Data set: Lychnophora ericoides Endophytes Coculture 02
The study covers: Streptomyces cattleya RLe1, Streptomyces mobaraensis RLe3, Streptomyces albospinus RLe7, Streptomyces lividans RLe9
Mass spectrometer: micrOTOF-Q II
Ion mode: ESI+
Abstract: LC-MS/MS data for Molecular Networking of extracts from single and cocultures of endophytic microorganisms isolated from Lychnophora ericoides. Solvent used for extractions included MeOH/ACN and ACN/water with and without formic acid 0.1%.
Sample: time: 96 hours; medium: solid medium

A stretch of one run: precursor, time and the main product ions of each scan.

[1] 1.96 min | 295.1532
249.080 : 100, 267.096 : 85, 260.089 : 70,
212.064 : 65, 231.071 : 51, 192.036 : 49,
256.051 : 49, 238.045 : 42, 278.109 : 41,
140.044 : 39

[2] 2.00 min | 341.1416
249.115 : 100, 309.133 : 46, 277.105 : 26,
339.107 : 25, 310.134 : 14, 250.119 : 11,
217.088 : 9, 235.066 : 9, 267.097 : 7,
278.113 : 7, 295.090 : 5

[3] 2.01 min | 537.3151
519.328 : 100, 505.314 : 69, 501.319 : 47,
520.331 : 37, 487.302 : 30, 311.144 : 15,
454.233 : 14, 136.085 : 14, 488.305 : 13,
506.321 : 12, 220.140 : 12, 502.319 : 12,
296.121 : 11, 472.234 : 10, 248.127 : 10,
341.168 : 10, 247.094 : 9, 459.298 : 9,
249.123 : 9, 445.281 : 9, 310.121 : 9,
521.309 : 8, 260.098 : 8, 503.303 : 8,
266.143 : 7, 309.144 : 7, 268.126 : 6,
263.125 : 6, 253.141 : 5, 390.121 : 5

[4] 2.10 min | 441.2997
423.306 : 100, 424.308 : 31, 381.285 : 27,
212.180 : 6, 382.288 : 6, 283.201 : 5,
195.153 : 5, 425.311 : 5, 237.174 : 4,
167.159 : 3, 170.124 : 3, 255.189 : 2,
254.200 : 2, 141.120 : 2, 142.126 : 2,
383.290 : 1, 363.274 : 1

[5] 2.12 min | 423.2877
409.290 : 100, 367.269 : 15, 212.180 : 5,
269.188 : 5, 195.153 : 4, 410.290 : 3,
167.159 : 2

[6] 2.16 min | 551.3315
519.326 : 100, 501.314 : 48, 520.327 : 33,
454.228 : 18, 502.316 : 14, 459.296 : 14,
248.128 : 11, 486.253 : 10, 220.136 : 9,
136.084 : 9, 521.332 : 6, 460.302 : 5,
249.150 : 5, 255.187 : 4, 341.176 : 4,
455.223 : 4, 212.177 : 4, 141.116 : 4,
221.139 : 4, 518.220 : 3, 361.208 : 3,
503.309 : 3, 195.154 : 3, 487.253 : 3,
237.168 : 3, 309.128 : 3, 254.200 : 3,
482.281 : 3, 342.188 : 2, 238.160 : 2,
142.101 : 2, 460.171 : 2, 362.205 : 2

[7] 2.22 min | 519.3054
501.310 : 100, 502.313 : 34, 220.137 : 27,
459.289 : 17, 248.131 : 11, 454.218 : 11,
516.275 : 11, 212.175 : 8, 136.078 : 8,
141.120 : 6, 460.294 : 6, 517.268 : 6,
515.283 : 4, 282.106 : 4, 503.326 : 4

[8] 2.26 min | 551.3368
519.325 : 100, 501.315 : 58, 520.328 : 36,
502.321 : 18, 248.134 : 10, 220.135 : 10,
459.292 : 8, 278.201 : 8, 262.137 : 7,
521.334 : 7, 237.162 : 7, 136.084 : 6,
212.178 : 5, 355.187 : 5, 343.146 : 5,
486.251 : 5, 361.196 : 5, 309.176 : 4,
454.225 : 4

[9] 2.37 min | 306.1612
202.078 : 100, 247.097 : 84, 211.078 : 83,
220.088 : 80, 184.068 : 76, 229.088 : 74,
299.163 : 73, 281.153 : 63, 166.060 : 48,
258.140 : 35, 190.080 : 34, 222.111 : 29,
168.073 : 27, 154.059 : 25, 172.071 : 25,
204.093 : 24, 297.148 : 23, 298.137 : 21,
203.077 : 20, 186.084 : 18, 240.128 : 17,
207.055 : 17, 196.093 : 16, 221.090 : 16,
214.080 : 15, 185.068 : 15, 282.151 : 14,
300.168 : 14, 279.142 : 13, 280.124 : 12,
302.126 : 12, 265.115 : 10, 212.079 : 10,
208.094 : 10, 189.047 : 9, 170.057 : 9

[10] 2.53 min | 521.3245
489.315 : 100, 471.303 : 43, 490.319 : 21,
429.281 : 11, 472.304 : 11, 232.136 : 10,
204.143 : 5, 518.271 : 4, 503.330 : 4,
491.323 : 4, 233.137 : 4, 331.206 : 4,
504.335 : 3, 486.263 : 3, 485.320 : 3,
430.284 : 3, 223.156 : 3, 181.139 : 3,
198.165 : 2, 219.150 : 2, 487.262 : 2,
473.315 : 2, 519.280 : 2, 240.175 : 2,
501.270 : 2, 153.147 : 2, 205.148 : 2,
517.267 : 1, 241.167 : 1, 443.301 : 1,
500.269 : 1, 142.107 : 1

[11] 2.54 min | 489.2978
471.307 : 100, 472.307 : 26, 429.286 : 24,
232.135 : 22, 204.142 : 14, 446.858 : 12,
428.851 : 11, 392.824 : 9, 368.882 : 8,
410.841 : 7, 430.287 : 7, 374.817 : 6,
430.842 : 5, 153.141 : 4, 331.197 : 4,
233.138 : 4, 439.172 : 4, 241.164 : 4,
448.850 : 4, 486.261 : 4, 181.138 : 4,
473.318 : 4, 314.853 : 4, 332.861 : 4,
198.164 : 3, 240.184 : 3, 350.875 : 3,
220.141 : 3, 248.126 : 3, 447.860 : 3,
487.250 : 3, 386.890 : 3, 429.851 : 3,
219.150 : 3, 376.823 : 3

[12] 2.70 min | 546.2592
514.249 : 100, 515.251 : 21, 542.964 : 8,
543.302 : 7, 481.210 : 6, 516.243 : 6,
543.182 : 6, 496.246 : 5, 542.621 : 5,
410.837 : 5, 528.279 : 5, 499.220 : 4,
229.155 : 4

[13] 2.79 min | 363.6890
323.698 : 100, 332.704 : 82, 285.115 : 60,
333.203 : 36, 301.686 : 35, 267.105 : 35,
315.128 : 30, 269.118 : 30, 324.199 : 29,
287.126 : 27, 310.690 : 27, 354.697 : 24,
251.106 : 23, 333.699 : 23, 324.693 : 21,
170.052 : 20, 311.697 : 19, 215.072 : 19,
314.141 : 19, 249.094 : 18, 200.062 : 18,
296.127 : 17, 197.063 : 16, 289.687 : 16,
190.076 : 16, 229.128 : 14, 218.072 : 14,
172.069 : 14, 297.117 : 14, 233.081 : 14,
152.045 : 14, 154.060 : 13, 303.127 : 13,
302.682 : 13, 355.196 : 12, 253.128 : 12

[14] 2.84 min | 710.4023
422.262 : 100, 423.265 : 27, 648.429 : 20,
378.233 : 17, 692.420 : 13, 650.411 : 10,
553.319 : 9, 666.403 : 9, 649.433 : 7,
693.430 : 6, 379.245 : 6, 667.413 : 5,
651.419 : 5, 424.273 : 4, 525.322 : 4,
507.314 : 4, 604.409 : 4, 482.283 : 4,
426.253 : 4, 408.244 : 3, 404.256 : 3

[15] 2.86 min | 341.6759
301.685 : 100, 310.691 : 97, 269.120 : 54,
289.687 : 48, 251.107 : 48, 285.113 : 47,
302.189 : 46, 311.192 : 45, 287.128 : 45,
233.088 : 38, 332.688 : 34, 315.127 : 34,
197.066 : 34, 215.074 : 31, 302.677 : 31,
267.106 : 30, 154.061 : 29, 190.079 : 29,
152.045 : 26, 170.052 : 24, 314.139 : 23,
311.681 : 22, 296.129 : 21, 200.067 : 21,
188.064 : 21, 288.175 : 19, 218.076 : 18,
297.117 : 18, 249.094 : 17, 182.051 : 15,
172.069 : 15, 240.131 : 14, 227.138 : 13,
206.072 : 12, 164.046 : 12, 332.141 : 11

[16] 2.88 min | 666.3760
378.235 : 100, 379.236 : 18, 604.402 : 17,
648.394 : 13, 606.383 : 8, 509.292 : 8,
605.408 : 7, 426.258 : 4, 649.397 : 4,
408.244 : 4, 360.222 : 3, 607.384 : 3,
622.029 : 3, 463.287 : 3, 311.159 : 3,
438.253 : 3, 586.394 : 3, 380.242 : 3,
420.249 : 2, 235.143 : 2, 510.297 : 2,
588.369 : 2

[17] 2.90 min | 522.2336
490.231 : 100, 491.234 : 30, 504.250 : 16,
313.157 : 9, 505.251 : 8, 370.711 : 7,
472.219 : 4, 520.243 : 4

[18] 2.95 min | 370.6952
330.703 : 100, 339.707 : 76, 285.110 : 42,
321.697 : 37, 267.103 : 32, 361.702 : 31,
331.204 : 31, 352.189 : 27, 322.688 : 25,
331.698 : 23, 236.133 : 22, 334.176 : 21,
154.126 : 19, 318.705 : 18, 340.213 : 18,
340.700 : 18, 355.151 : 17, 322.198 : 15,
332.195 : 13, 303.124 : 13, 352.695 : 13,
247.149 : 12, 253.192 : 11, 323.191 : 11,
172.070 : 10, 249.095 : 10, 362.205 : 10,
337.142 : 8, 227.124 : 8, 271.165 : 8,
286.112 : 8, 218.083 : 8, 200.060 : 7,
332.696 : 7, 255.106 : 7, 154.057 : 7

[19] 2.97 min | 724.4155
436.275 : 100, 437.277 : 26, 392.252 : 20,
662.442 : 16, 706.438 : 10, 664.428 : 9,
680.423 : 9, 567.334 : 7, 663.443 : 7,
393.251 : 5, 707.437 : 5, 426.253 : 5,
336.229 : 4, 521.323 : 4, 549.325 : 4,
408.244 : 3, 523.310 : 3, 681.419 : 3,
644.428 : 3, 568.338 : 3, 438.283 : 3,
646.413 : 3, 311.161 : 3, 496.298 : 3,
418.271 : 2, 525.324 : 2, 478.289 : 2,
620.400 : 2, 293.179 : 2, 665.431 : 2,
618.409 : 2, 434.286 : 2, 477.297 : 2

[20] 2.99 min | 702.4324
684.455 : 100, 172.139 : 61, 485.330 : 61,
229.157 : 57, 247.170 : 48, 685.457 : 46,
404.272 : 45, 257.183 : 42, 300.226 : 42,
200.132 : 36, 176.133 : 35, 486.333 : 34,
503.343 : 31, 310.211 : 30, 211.148 : 27,
368.256 : 26, 239.176 : 26, 396.243 : 26,
499.343 : 24, 299.193 : 23, 509.337 : 22,
140.115 : 21, 186.116 : 21, 504.337 : 21,
414.258 : 20, 527.341 : 20, 282.221 : 19,
369.249 : 16, 301.227 : 15, 686.462 : 15,
405.275 : 14, 528.339 : 13, 201.138 : 13,
173.142 : 12, 456.308 : 12, 158.121 : 12

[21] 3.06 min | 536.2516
518.261 : 100, 519.265 : 32, 515.255 : 6,
520.268 : 6, 341.183 : 5, 515.756 : 5,
504.244 : 3, 534.249 : 3, 500.253 : 3,
502.236 : 2, 505.251 : 2, 516.257 : 2,
270.112 : 2, 506.750 : 1, 506.253 : 1,
242.118 : 1, 342.193 : 1, 271.140 : 1,
235.144 : 1, 501.253 : 1

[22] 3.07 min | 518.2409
500.248 : 100, 341.184 : 68, 504.237 : 48,
490.233 : 48, 502.239 : 41, 342.182 : 37,
510.746 : 37, 270.115 : 34, 509.257 : 34,
511.253 : 31, 271.140 : 29, 274.104 : 29,
511.758 : 25, 516.253 : 25, 501.251 : 25

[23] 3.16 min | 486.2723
428.852 : 100, 392.829 : 80, 446.860 : 65,
410.843 : 64, 368.890 : 59, 374.825 : 46,
332.865 : 45, 350.882 : 36, 411.841 : 36,
314.861 : 34, 415.049 : 26, 341.189 : 25

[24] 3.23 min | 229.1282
214.114 : 100, 213.106 : 37, 215.117 : 13,
185.111 : 12, 171.096 : 6, 199.088 : 5,
159.097 : 5, 186.119 : 5, 137.076 : 2,
136.073 : 1

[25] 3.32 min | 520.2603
518.260 : 100, 341.184 : 10, 257.186 : 9,
275.198 : 7, 500.249 : 4, 403.260 : 3,
419.253 : 3, 270.114 : 3, 186.114 : 3,
342.183 : 3, 242.117 : 2, 325.192 : 2,
501.243 : 2, 517.256 : 2, 258.190 : 2,
502.268 : 1, 401.236 : 1, 503.266 : 1,
407.179 : 1, 404.257 : 1, 176.133 : 1,
504.249 : 1

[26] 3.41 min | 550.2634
518.258 : 100, 519.261 : 37, 532.272 : 19,
286.144 : 12, 331.160 : 8, 520.263 : 6,
341.182 : 6, 533.283 : 5, 547.258 : 5,
500.249 : 3, 332.161 : 2, 548.266 : 2,
412.187 : 2, 502.240 : 2, 342.184 : 2,
203.155 : 2, 325.188 : 2, 204.147 : 2,
355.197 : 2, 534.279 : 1

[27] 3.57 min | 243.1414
214.114 : 100, 213.106 : 72, 185.111 : 17,
215.117 : 15, 171.097 : 6, 228.128 : 5,
187.093 : 5, 159.098 : 4, 186.116 : 4,
199.092 : 4, 137.076 : 3, 136.069 : 2,
200.096 : 2, 168.086 : 2, 144.086 : 1,
201.105 : 1, 170.100 : 1, 157.084 : 1,
135.063 : 1

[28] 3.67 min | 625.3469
622.029 : 100, 623.033 : 30, 540.006 : 10,
548.239 : 8, 558.014 : 4, 477.990 : 4,
289.947 : 4, 393.967 : 4, 331.951 : 3,
413.970 : 3, 549.245 : 3, 455.994 : 3,
475.990 : 3, 541.009 : 2, 351.961 : 2,
296.118 : 2, 267.947 : 2, 287.956 : 2,
566.251 : 2, 290.931 : 2, 415.977 : 2,
333.953 : 2, 269.941 : 2, 457.986 : 2,
559.021 : 2, 478.993 : 1, 247.927 : 1,
540.317 : 1, 246.925 : 1, 329.952 : 1,
288.944 : 1, 373.963 : 1, 334.932 : 1,
416.964 : 1, 291.928 : 1, 309.952 : 1

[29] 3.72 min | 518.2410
502.264 : 100, 500.252 : 24, 341.185 : 24,
503.270 : 22, 270.110 : 9, 242.117 : 8,
342.189 : 7, 515.275 : 7, 325.196 : 6,
501.254 : 6, 271.139 : 5, 484.265 : 4,
254.111 : 4, 414.238 : 4

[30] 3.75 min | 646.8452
637.871 : 100, 560.354 : 88, 638.371 : 75,
507.798 : 73, 200.146 : 70, 268.207 : 39,
638.871 : 37, 342.229 : 34, 406.270 : 34,
306.207 : 33, 243.142 : 32, 508.303 : 31,
540.319 : 30, 542.346 : 28, 573.855 : 26,
644.017 : 26, 402.264 : 25, 628.858 : 25,
201.151 : 21, 624.889 : 21, 625.378 : 21,
157.105 : 20, 629.366 : 20, 197.137 : 19,
425.765 : 19, 410.288 : 19, 169.105 : 18,
237.162 : 18, 625.879 : 18, 470.328 : 18,
508.797 : 18, 250.193 : 18, 145.105 : 17,
161.103 : 17, 324.214 : 17, 455.243 : 17

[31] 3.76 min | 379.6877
339.706 : 100, 348.712 : 76, 340.206 : 52,
285.116 : 48, 370.708 : 47, 327.704 : 41,
373.145 : 32, 349.213 : 32, 267.104 : 31,
340.700 : 31, 345.150 : 27, 246.084 : 26,
326.202 : 25, 349.704 : 22, 328.204 : 21,
327.137 : 20, 291.107 : 17, 341.199 : 17,
371.210 : 17, 264.098 : 16, 350.204 : 14,
292.144 : 14, 249.096 : 13, 273.095 : 12,
228.072 : 11, 182.089 : 11, 329.153 : 11,
303.132 : 11, 245.135 : 10, 247.134 : 10,
371.707 : 10, 363.159 : 10, 372.160 : 10,
256.148 : 9, 328.702 : 9, 278.146 : 9

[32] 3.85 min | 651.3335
648.435 : 100, 406.268 : 51, 649.438 : 49,
407.269 : 19, 540.318 : 16, 645.881 : 9,
324.217 : 8, 215.146 : 8, 515.287 : 8,
157.103 : 8, 200.142 : 8, 506.292 : 8,
496.302 : 7, 197.135 : 7, 640.376 : 7,
221.138 : 7, 306.206 : 6, 522.314 : 6,
158.120 : 6, 365.191 : 6, 159.120 : 6,
226.183 : 5, 263.180 : 5, 288.197 : 5,
265.155 : 5, 627.365 : 5, 342.226 : 5,
523.302 : 5, 410.295 : 5, 243.137 : 5,
388.267 : 5, 633.371 : 5, 582.333 : 4,
647.882 : 4, 630.432 : 4, 497.296 : 4

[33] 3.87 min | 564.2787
532.277 : 100, 533.276 : 31, 314.208 : 9,
534.276 : 7, 355.197 : 5, 546.294 : 5,
562.297 : 4

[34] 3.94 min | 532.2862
516.281 : 100, 314.204 : 54, 270.187 : 40,
268.205 : 31, 414.253 : 25, 200.145 : 25,
386.262 : 25, 355.200 : 22, 454.780 : 21,
315.212 : 20, 517.284 : 20, 278.187 : 17,
350.243 : 16, 296.189 : 14, 514.267 : 13,
157.103 : 13, 201.150 : 12, 387.263 : 12,
506.817 : 12, 232.181 : 12, 523.311 : 12,
294.218 : 12, 285.159 : 11, 452.779 : 10,
412.273 : 10, 515.258 : 9, 356.211 : 8,
412.182 : 8, 332.236 : 8, 470.787 : 8

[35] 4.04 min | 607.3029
598.814 : 100, 543.775 : 75, 599.314 : 71,
544.279 : 47, 392.193 : 37, 599.813 : 30,
504.254 : 27, 447.231 : 24, 563.247 : 24,
602.270 : 23, 545.238 : 20, 544.781 : 17,
565.225 : 17, 335.175 : 16, 535.266 : 15,
277.159 : 14, 242.156 : 12, 145.072 : 12,
294.186 : 11, 484.242 : 11, 482.187 : 10,
600.318 : 9, 464.181 : 9, 448.232 : 9,
235.118 : 9, 169.105 : 8, 535.765 : 8,
589.221 : 8, 484.750 : 8, 507.751 : 8,
603.278 : 8, 278.164 : 8, 505.258 : 8,
393.197 : 8

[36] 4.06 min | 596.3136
460.202 : 100, 587.306 : 95, 294.186 : 93,
351.207 : 48, 405.249 : 46, 497.237 : 38,
423.263 : 35, 302.140 : 33, 442.192 : 30,
243.149 : 29, 283.135 : 28, 501.272 : 28,
461.201 : 26, 424.195 : 26, 588.314 : 25,
326.183 : 25, 341.148 : 25, 406.251 : 24,
330.126 : 23, 277.161 : 23, 543.245 : 22,
168.117 : 22, 514.773 : 22, 518.231 : 21,
359.212 : 21, 293.194 : 21, 523.780 : 21,
415.745 : 21, 309.151 : 19, 500.778 : 18,
388.229 : 18, 507.231 : 18, 295.188 : 18,
522.328 : 18, 504.322 : 17, 525.232 : 16

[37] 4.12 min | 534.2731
502.263 : 100, 503.268 : 40, 386.262 : 13,
314.209 : 10, 325.185 : 10, 516.281 : 9,
200.145 : 9, 268.199 : 9, 504.262 : 7,
454.779 : 6, 270.179 : 6, 484.249 : 6,
368.244 : 5, 517.284 : 5, 296.197 : 4,
350.233 : 4

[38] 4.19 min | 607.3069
599.316 : 100, 598.814 : 95, 543.771 : 85,
544.275 : 56, 504.245 : 40, 599.818 : 34,
392.189 : 30, 277.159 : 30, 335.168 : 29,
544.776 : 27, 602.269 : 25, 447.234 : 24,
565.220 : 24, 563.241 : 23, 545.232 : 21,
242.156 : 21, 484.244 : 19, 576.298 : 18,
334.176 : 16, 535.260 : 15, 361.143 : 14,
493.249 : 13, 235.116 : 13, 507.746 : 12,
236.123 : 12, 482.177 : 12, 467.219 : 12,
294.178 : 11, 535.764 : 10, 564.253 : 10,
446.153 : 10, 393.185 : 10

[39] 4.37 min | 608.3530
590.367 : 100, 192.090 : 49, 178.077 : 46,
174.082 : 43, 282.243 : 40, 136.069 : 39,
254.249 : 37, 591.372 : 37, 292.105 : 33,
455.311 : 27, 214.077 : 26, 148.069 : 20,
274.098 : 19, 202.078 : 17, 231.099 : 16,
572.351 : 16, 512.326 : 16, 156.072 : 12,
283.246 : 10, 232.091 : 10, 161.052 : 9,
256.084 : 9, 255.254 : 8, 417.296 : 8,
456.321 : 7, 592.370 : 7, 244.085 : 6,
293.105 : 6, 473.321 : 6, 138.061 : 6,
437.299 : 6, 513.334 : 6, 200.094 : 5,
201.092 : 5, 193.097 : 5, 309.134 : 5

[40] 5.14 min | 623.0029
540.008 : 100, 393.973 : 47, 477.989 : 44,
475.994 : 33, 413.977 : 31, 455.987 : 30,
558.021 : 27, 287.957 : 19, 290.929 : 19,
415.977 : 18, 351.962 : 18, 331.953 : 17,
245.943 : 17, 269.943 : 14, 329.961 : 13,
411.978 : 13, 333.958 : 13, 353.956 : 13,
541.007 : 12, 391.979 : 11, 247.924 : 11,
289.943 : 11, 274.935 : 11, 204.978 : 10,
291.943 : 10, 265.950 : 10, 243.946 : 9,
309.961 : 9, 373.965 : 9, 285.955 : 8
